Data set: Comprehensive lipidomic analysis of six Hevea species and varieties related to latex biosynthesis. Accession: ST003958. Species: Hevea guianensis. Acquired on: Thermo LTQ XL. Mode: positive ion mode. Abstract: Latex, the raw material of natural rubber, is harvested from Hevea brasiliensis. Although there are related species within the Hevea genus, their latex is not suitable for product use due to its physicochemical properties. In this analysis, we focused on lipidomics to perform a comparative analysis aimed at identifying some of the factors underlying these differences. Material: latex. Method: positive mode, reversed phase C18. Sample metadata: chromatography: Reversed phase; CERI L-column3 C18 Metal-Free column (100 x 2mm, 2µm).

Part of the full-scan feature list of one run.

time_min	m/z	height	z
27.03	872.8	1.3e5	1
27.03	705.6	1.0e5	1
27.03	445.4	4.9e4	-
27.03	903.7	4.1e4	1
27.03	601.5	3.9e4	1
27.03	919.7	3.6e4	1
27.03	485.4	3.2e4	-
27.03	1091.6	3.0e4	1
27.03	599.5	2.9e4	-
27.03	513.4	2.5e4	-
27.03	727.6	2.3e4	-
27.03	623.5	1.2e4	-
27.03	371.1	9.7e3	-
27.03	808.7	8.3e3	-
27.03	703.6	7.8e3	-
27.10	953.8	8.9e5	1
27.10	998.8	2.3e5	1
27.10	923.8	7.9e4	-
27.10	979.8	7.8e4	1
27.10	975.8	7.1e4	1
27.10	971.8	2.7e4	-
27.10	1024.9	2.0e4	1
27.10	499.4	1.8e4	-
27.10	881.8	1.5e4	-
27.10	305.2	1.1e4	-
27.10	978.8	9.4e3	-
27.16	885.8	1.1e5	1
27.16	1489.5	3.0e4	1
27.16	1499.4	2.6e4	1
27.16	395.4	1.8e4	1
27.16	1488.5	1.7e4	-
27.16	1105.7	1.3e4	-
27.16	943.8	1.3e4	-
27.23	911.8	5.2e5	1
27.23	956.8	3.1e5	1
27.23	866.7	1.4e5	1
27.23	894.8	6.9e4	1
27.23	933.7	6.3e4	1
27.23	949.7	4.7e4	1
27.23	937.8	3.2e4	-
